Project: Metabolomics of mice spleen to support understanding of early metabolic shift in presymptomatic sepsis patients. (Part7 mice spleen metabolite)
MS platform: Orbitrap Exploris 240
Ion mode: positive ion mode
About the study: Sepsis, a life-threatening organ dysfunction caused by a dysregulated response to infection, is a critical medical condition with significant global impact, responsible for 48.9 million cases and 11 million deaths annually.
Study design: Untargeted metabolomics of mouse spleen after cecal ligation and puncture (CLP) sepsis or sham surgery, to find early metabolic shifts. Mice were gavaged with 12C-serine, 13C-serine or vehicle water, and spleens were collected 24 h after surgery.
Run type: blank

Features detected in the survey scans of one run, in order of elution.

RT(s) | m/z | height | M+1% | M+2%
359 | 123.117 | 1.6e4 | - | -
360 | 103.075 | 6.4e4 | - | -
360 | 464.723 | 4.9e4 | - | -
360 | 376.820 | 2.4e4 | - | -
360 | 331.889 | 2.3e4 | - | -
361 | 133.086 | 3.2e5 | - | -
361 | 177.112 | 1.1e5 | - | -
361 | 261.131 | 9.5e4 | - | -
361 | 521.773 | 2.7e4 | - | -
361 | 186.112 | 7.4e4 | - | -
361 | 195.113 | 5.6e4 | - | -
361 | 168.102 | 4.8e4 | - | -
361 | 142.165 | 2.4e4 | - | -
361 | 143.107 | 2.2e4 | - | -
361 | 365.105 | 2.1e4 | - | -
361 | 154.086 | 2.1e4 | - | -
362 | 266.175 | 3.1e4 | - | -
362 | 191.000 | 2.0e4 | - | -
362 | 200.184 | 2.0e4 | - | -
363 | 269.197 | 6.3e4 | - | -
363 | 164.093 | 3.3e4 | - | -
363 | 420.319 | 2.3e4 | - | -
363 | 170.081 | 2.1e4 | - | -
363 | 335.168 | 2.0e4 | - | -
363 | 138.055 | 1.9e4 | - | -
363 | 297.242 | 1.7e4 | - | -
363 | 313.186 | 3.6e5 | 14 | -
363 | 330.212 | 1.4e5 | - | -
363 | 208.133 | 1.3e5 | 15 | -
364 | 347.145 | 1.3e5 | - | -
364 | 193.134 | 3.4e4 | - | -
365 | 168.138 | 6.5e4 | - | -
365 | 85.028 | 2.4e4 | - | -
366 | 328.160 | 1.1e5 | - | -
366 | 152.128 | 6.1e4 | - | -
366 | 188.129 | 2.3e4 | - | -
366 | 281.248 | 2.1e4 | - | -
366 | 130.032 | 1.8e4 | - | -
367 | 388.254 | 3.0e5 | - | -
367 | 117.091 | 2.2e5 | - | -
367 | 157.083 | 1.8e5 | - | -
367 | 240.144 | 4.2e4 | - | -
367 | 148.973 | 4.1e4 | - | -
367 | 499.827 | 4.0e4 | - | -
367 | 171.169 | 1.8e4 | - | -
368 | 113.096 | 3.8e5 | 8 | -
368 | 222.149 | 3.6e5 | - | -
368 | 135.102 | 2.9e5 | 6 | -
368 | 203.139 | 1.5e5 | - | -
368 | 95.086 | 1.5e5 | - | -
368 | 177.112 | 1.5e5 | - | -
368 | 203.091 | 8.4e4 | - | -
368 | 219.123 | 5.3e4 | - | -
368 | 286.186 | 3.2e4 | - | -
368 | 230.890 | 2.5e4 | - | -
368 | 151.985 | 2.4e4 | - | -
368 | 100.039 | 2.3e4 | - | -
368 | 313.186 | 3.6e5 | - | -
368 | 158.118 | 3.1e5 | - | -
368 | 115.075 | 1.6e5 | - | -
368 | 241.095 | 7.2e4 | - | -
368 | 161.117 | 4.2e4 | - | -
369 | 297.154 | 3.5e5 | - | -
369 | 255.232 | 6.4e4 | - | -
369 | 230.183 | 6.0e4 | - | -
369 | 148.097 | 6.0e4 | - | -
369 | 125.107 | 5.2e4 | - | -
369 | 233.102 | 4.3e4 | - | -
369 | 129.048 | 2.6e4 | - | -
369 | 98.096 | 2.4e4 | - | -
369 | 271.227 | 2.1e4 | - | -
370 | 282.170 | 2.0e5 | - | -
370 | 259.115 | 2.3e4 | - | -
370 | 172.097 | 2.1e4 | - | -
370 | 179.128 | 1.6e5 | - | -
370 | 184.144 | 9.4e4 | - | -
370 | 201.110 | 4.7e4 | - | -
370 | 227.089 | 4.0e4 | - | -
370 | 215.032 | 4.0e4 | - | -
370 | 119.070 | 3.3e4 | - | -
370 | 185.081 | 3.1e4 | - | -
370 | 139.123 | 2.9e4 | - | -
372 | 209.138 | 3.8e5 | - | -
372 | 177.076 | 1.0e5 | - | -
372 | 163.123 | 2.6e4 | - | -
372 | 182.009 | 2.3e4 | - | -
372 | 160.133 | 5.2e4 | - | -
372 | 129.055 | 4.1e4 | - | -
372 | 129.091 | 3.4e4 | - | -
372 | 123.117 | 2.9e4 | - | -
372 | 495.741 | 2.2e4 | - | -
372 | 346.009 | 2.1e4 | - | -
373 | 171.115 | 1.2e5 | - | -
373 | 305.157 | 5.4e4 | - | -
373 | 380.814 | 1.9e4 | - | -
374 | 374.238 | 2.8e5 | 18 | -
374 | 357.212 | 1.7e5 | - | -
374 | 67.054 | 4.0e4 | - | -
374 | 141.031 | 3.4e4 | - | -
374 | 372.257 | 3.0e4 | - | -
374 | 114.063 | 2.7e4 | - | -
374 | 117.102 | 1.8e4 | - | -
374 | 432.280 | 1.8e5 | - | -
374 | 264.159 | 3.9e4 | - | -
374 | 256.264 | 2.0e4 | - | -
375 | 252.123 | 2.0e4 | - | -
376 | 372.187 | 3.6e5 | - | -
376 | 187.144 | 1.8e5 | - | -
376 | 170.118 | 1.1e5 | - | -
376 | 197.079 | 3.3e4 | - | -
376 | 233.102 | 3.3e4 | - | -
376 | 136.076 | 2.1e4 | - | -
377 | 209.138 | 3.2e5 | - | -
377 | 273.095 | 2.7e4 | - | -
377 | 152.969 | 4.0e4 | - | -
377 | 100.039 | 2.7e4 | - | -
377 | 158.081 | 2.2e4 | - | -
377 | 109.076 | 2.1e4 | - | -
378 | 248.149 | 5.0e4 | - | -
378 | 197.066 | 4.8e4 | - | -
378 | 143.064 | 3.8e4 | - | -
378 | 191.017 | 3.5e4 | - | -
378 | 230.139 | 2.2e4 | - | -
378 | 232.169 | 2.2e4 | - | -
379 | 330.212 | 1.9e5 | - | -
379 | 122.096 | 1.4e5 | - | -
379 | 341.181 | 1.1e5 | - | -
379 | 231.170 | 7.5e4 | - | -
379 | 263.149 | 5.9e4 | - | -
379 | 183.050 | 5.4e4 | - | -
379 | 94.065 | 2.7e4 | - | -
379 | 227.175 | 3.6e5 | 13 | -
379 | 124.039 | 3.0e4 | - | -
380 | 169.086 | 3.0e5 | - | -
380 | 204.123 | 1.4e5 | - | -
380 | 199.144 | 1.4e5 | - | -
380 | 187.096 | 1.4e5 | - | -
380 | 109.065 | 1.2e5 | - | -
380 | 284.170 | 1.1e5 | - | -
380 | 266.148 | 9.7e4 | - | -
380 | 476.307 | 9.7e4 | - | -
380 | 592.841 | 8.6e4 | - | -
380 | 267.144 | 8.4e4 | - | -
380 | 556.263 | 7.2e4 | - | -
380 | 154.123 | 6.1e4 | - | -
380 | 172.141 | 2.6e4 | - | -
380 | 470.812 | 2.4e4 | - | -
380 | 269.211 | 2.2e4 | - | -
381 | 183.102 | 4.1e5 | 13 | -
381 | 152.020 | 9.8e4 | - | -
381 | 201.112 | 4.4e4 | - | -
381 | 143.082 | 1.9e4 | - | -
381 | 418.265 | 2.9e5 | 18 | -
381 | 239.137 | 2.3e5 | - | -
381 | 172.133 | 1.8e5 | - | -
381 | 643.365 | 1.0e5 | - | -
381 | 112.112 | 6.0e4 | - | -
381 | 401.238 | 5.2e4 | - | -
381 | 127.039 | 2.7e4 | - | -
381 | 219.123 | 2.2e4 | - | -
382 | 141.000 | 4.6e4 | - | -
382 | 342.170 | 4.2e4 | - | -
382 | 112.076 | 3.0e4 | - | -
382 | 163.039 | 3.0e4 | - | -
382 | 326.269 | 2.5e4 | - | -
382 | 168.066 | 2.5e4 | - | -
382 | 154.086 | 2.1e4 | - | -
383 | 225.110 | 1.0e5 | - | -
383 | 287.081 | 9.2e4 | - | -
383 | 115.095 | 7.4e4 | - | -
383 | 162.128 | 3.1e4 | - | -
383 | 288.922 | 2.5e4 | - | -
383 | 178.123 | 2.4e4 | - | -
383 | 224.114 | 1.8e4 | - | -
383 | 253.165 | 4.4e5 | - | -
383 | 416.213 | 2.9e5 | - | -
383 | 188.152 | 2.3e5 | - | -
383 | 102.091 | 1.3e5 | - | -
383 | 283.213 | 1.1e5 | - | -
383 | 181.086 | 5.2e4 | - | -
383 | 300.290 | 2.6e4 | - | -
384 | 216.123 | 3.8e4 | - | -
384 | 181.122 | 2.2e4 | - | -
385 | 197.128 | 7.7e4 | - | -
385 | 237.133 | 5.5e4 | - | -
385 | 246.206 | 5.0e4 | - | -
385 | 267.120 | 2.4e4 | - | -
385 | 176.143 | 2.2e4 | - | -
386 | 278.233 | 1.5e5 | - | -
386 | 211.144 | 1.0e5 | - | -
386 | 448.275 | 4.1e4 | - | -
386 | 168.138 | 3.1e4 | - | -
386 | 119.019 | 2.7e4 | - | -
386 | 207.099 | 5.4e4 | - | -
386 | 134.997 | 3.3e4 | - | -
386 | 130.032 | 2.1e4 | - | -
386 | 253.216 | 2.0e4 | - | -
387 | 374.239 | 1.6e5 | - | -
387 | 279.134 | 1.6e5 | - | -
388 | 462.291 | 1.3e5 | - | -
388 | 292.175 | 7.2e4 | - | -
388 | 270.191 | 6.6e4 | - | -
388 | 517.778 | 4.9e4 | - | -
388 | 470.812 | 2.7e4 | - | -
388 | 138.091 | 2.4e4 | - | -
388 | 177.993 | 2.3e4 | - | -
388 | 109.076 | 2.2e4 | - | -
388 | 100.932 | 2.1e4 | - | -
388 | 269.211 | 2.0e4 | - | -
388 | 156.102 | 2.2e5 | - | -
388 | 298.097 | 9.0e4 | - | -
388 | 174.112 | 8.9e4 | - | -
388 | 196.095 | 5.3e4 | - | -
388 | 110.060 | 2.8e4 | - | -
389 | 460.239 | 1.9e5 | - | -
389 | 328.196 | 1.7e5 | - | -
389 | 222.149 | 1.4e5 | - | -
389 | 125.060 | 4.3e4 | - | -
389 | 431.777 | 3.7e4 | - | -
389 | 133.959 | 3.7e4 | - | -
389 | 122.060 | 3.5e4 | - | -
389 | 241.216 | 2.9e4 | - | -
389 | 188.143 | 2.8e4 | - | -
389 | 145.967 | 2.6e4 | - | -
389 | 177.139 | 2.3e4 | - | -
389 | 151.985 | 2.1e4 | - | -
390 | 158.118 | 1.1e5 | - | -
390 | 180.100 | 4.9e4 | - | -
390 | 212.126 | 3.3e4 | - | -
390 | 237.221 | 2.8e4 | - | -
390 | 112.039 | 2.6e4 | - | -
390 | 121.065 | 2.4e4 | - | -
390 | 680.369 | 1.2e5 | - | -
390 | 179.128 | 8.4e4 | - | -
390 | 218.139 | 7.6e4 | - | -
390 | 219.123 | 2.8e4 | - | -
390 | 182.154 | 2.7e4 | - | -
390 | 215.128 | 2.2e4 | - | -
391 | 191.128 | 6.7e4 | - | -
391 | 209.165 | 5.5e4 | - | -
391 | 185.128 | 3.5e4 | - | -
391 | 198.113 | 2.3e4 | - | -
391 | 127.039 | 2.2e4 | - | -
392 | 446.260 | 4.3e5 | 22 | -
392 | 297.191 | 1.6e5 | - | -
392 | 182.115 | 6.5e4 | - | -
392 | 145.086 | 2.8e4 | - | -
393 | 673.357 | 2.3e5 | 61 | -
393 | 314.217 | 1.5e5 | - | -
393 | 99.044 | 1.4e5 | - | -
393 | 160.133 | 1.0e5 | - | -
393 | 157.086 | 7.7e4 | - | -
393 | 290.160 | 3.4e4 | - | -
393 | 370.295 | 2.6e4 | - | -
393 | 372.202 | 3.8e5 | - | -
393 | 195.088 | 2.0e5 | - | -
393 | 418.265 | 1.7e5 | - | -
393 | 213.073 | 8.8e4 | - | -
393 | 623.356 | 6.9e4 | - | -
393 | 506.317 | 6.5e4 | - | -
393 | 190.159 | 4.8e4 | - | -
393 | 168.138 | 4.0e4 | - | -
393 | 257.100 | 3.8e4 | - | -
393 | 173.081 | 3.5e4 | - | -
393 | 241.105 | 3.5e4 | - | -
393 | 191.154 | 3.4e4 | - | -
393 | 165.112 | 2.7e4 | - | -
394 | 504.265 | 1.2e5 | - | -
394 | 197.081 | 6.0e4 | - | -
394 | 342.212 | 4.8e4 | - | -
394 | 233.175 | 4.3e4 | - | -
394 | 224.123 | 4.0e4 | - | -
394 | 263.137 | 2.4e4 | - | -
395 | 415.254 | 9.0e4 | - | -
395 | 787.168 | 6.6e4 | - | -
395 | 132.102 | 5.5e4 | - | -
395 | 147.102 | 3.2e4 | - | -
395 | 364.834 | 3.2e4 | - | -
395 | 472.780 | 3.1e4 | - | -
395 | 170.154 | 2.7e4 | - | -
395 | 223.154 | 2.5e5 | - | -
395 | 335.224 | 7.1e4 | - | -
395 | 185.081 | 3.1e4 | - | -
396 | 372.223 | 2.3e5 | - | -
396 | 177.091 | 8.7e4 | - | -
396 | 124.076 | 2.4e4 | - | -
397 | 490.286 | 3.4e5 | 26 | -
397 | 225.160 | 2.7e5 | - | -
397 | 312.165 | 8.7e4 | - | -
397 | 155.118 | 4.0e4 | - | -
397 | 267.121 | 3.8e4 | - | -
398 | 187.097 | 1.7e5 | - | -
398 | 115.037 | 1.1e5 | - | -
398 | 363.249 | 9.6e4 | - | -
398 | 209.078 | 7.9e4 | - | -
398 | 151.075 | 4.7e4 | - | -
398 | 245.137 | 3.8e4 | - | -
398 | 163.039 | 2.2e4 | - | -
398 | 462.291 | 1.3e5 | - | -
398 | 358.244 | 1.2e5 | - | -
398 | 314.175 | 1.0e5 | - | -
398 | 111.080 | 1.0e5 | - | -
398 | 168.066 | 5.6e4 | - | -
398 | 205.047 | 3.0e4 | - | -
398 | 182.009 | 2.1e4 | - | -
399 | 334.223 | 3.2e5 | - | -
399 | 262.165 | 2.9e5 | - | -
399 | 136.076 | 6.4e4 | - | -
399 | 284.147 | 6.4e4 | - | -
399 | 248.113 | 5.5e4 | - | -
399 | 203.053 | 3.5e4 | - | -
399 | 163.075 | 2.5e4 | - | -
399 | 215.070 | 2.1e4 | - | -
400 | 212.118 | 1.4e5 | - | -
400 | 350.254 | 1.4e5 | - | -
400 | 244.154 | 6.8e4 | - | -
400 | 152.071 | 4.6e4 | - | -
400 | 162.055 | 2.8e4 | - | -
400 | 230.139 | 2.7e4 | - | -
400 | 160.133 | 1.7e5 | - | -
400 | 142.123 | 1.1e5 | - | -
400 | 189.112 | 5.5e4 | - | -
400 | 269.248 | 3.9e4 | - | -
400 | 134.060 | 2.7e4 | - | -
400 | 176.143 | 2.4e4 | - | -
400 | 85.101 | 2.1e4 | - | -
401 | 198.160 | 2.7e5 | - | -
401 | 534.312 | 2.6e5 | - | -
401 | 416.249 | 2.4e5 | - | -
401 | 253.116 | 1.8e5 | - | -
401 | 186.112 | 1.3e5 | - | -
401 | 208.133 | 1.0e5 | - | -
401 | 213.160 | 7.1e4 | - | -
401 | 379.249 | 6.4e4 | - | -
401 | 231.134 | 6.2e4 | - | -
401 | 297.229 | 5.1e4 | - | -
401 | 386.239 | 3.5e4 | - | -
401 | 326.269 | 2.2e4 | - | -
402 | 199.126 | 1.9e5 | - | -
402 | 177.993 | 2.9e4 | - | -
402 | 472.780 | 2.8e4 | - | -
402 | 181.116 | 2.8e4 | - | -
402 | 154.086 | 2.5e4 | - | -
403 | 267.180 | 3.0e5 | 14 | -
403 | 165.091 | 1.9e5 | - | -
403 | 506.317 | 1.2e5 | - | -
403 | 736.910 | 1.1e5 | 89 | -
403 | 253.068 | 6.3e4 | - | -
403 | 532.710 | 2.7e4 | - | -
403 | 185.117 | 2.5e5 | - | -
403 | 148.039 | 1.0e5 | - | -
403 | 149.117 | 6.2e4 | - | -
403 | 149.096 | 4.5e4 | - | -
403 | 170.021 | 4.4e4 | - | -
403 | 229.106 | 3.5e4 | - | -
403 | 195.149 | 3.0e4 | - | -
403 | 112.076 | 2.6e4 | - | -
404 | 679.398 | 2.7e5 | 82 | -
404 | 73.065 | 1.9e5 | - | -
404 | 129.091 | 9.6e4 | - | -
404 | 99.080 | 6.4e4 | - | -
404 | 227.022 | 5.1e4 | - | -
404 | 85.028 | 4.5e4 | - | -
404 | 317.121 | 4.3e4 | - | -
404 | 168.110 | 4.2e4 | - | -
404 | 296.899 | 3.6e4 | - | -
404 | 256.154 | 3.5e4 | - | -
404 | 237.110 | 2.6e4 | - | -
404 | 184.144 | 2.6e4 | - | -
404 | 600.698 | 2.6e4 | - | -
405 | 306.191 | 4.0e5 | - | -
405 | 143.107 | 2.1e5 | - | -
405 | 578.339 | 1.8e5 | - | -
405 | 194.025 | 1.3e5 | - | -
405 | 697.124 | 1.2e5 | - | -
405 | 696.873 | 1.1e5 | - | -
405 | 611.679 | 9.9e4 | - | -
405 | 240.181 | 7.1e4 | - | -
405 | 173.078 | 4.7e4 | - | -
405 | 280.139 | 4.2e4 | - | -
405 | 70.048 | 3.4e4 | - | -
405 | 332.860 | 3.2e4 | - | -
405 | 230.890 | 3.1e4 | - | -
405 | 184.105 | 2.9e4 | - | -
405 | 522.753 | 2.7e4 | - | -
405 | 310.150 | 3.8e5 | 14 | -
405 | 123.117 | 3.3e5 | - | -
405 | 209.115 | 2.6e5 | - | -
405 | 107.085 | 2.3e5 | - | -
405 | 169.133 | 5.7e4 | - | -
405 | 285.094 | 3.4e4 | - | -
405 | 200.165 | 3.2e4 | - | -
405 | 160.097 | 2.5e4 | - | -
405 | 281.899 | 2.3e4 | - | -
406 | 460.275 | 2.4e5 | - | -
406 | 144.102 | 5.5e4 | - | -
406 | 150.112 | 3.6e4 | - | -
406 | 110.060 | 2.3e4 | - | -
407 | 233.102 | 4.4e5 | 10 | -
407 | 293.123 | 2.3e5 | - | -
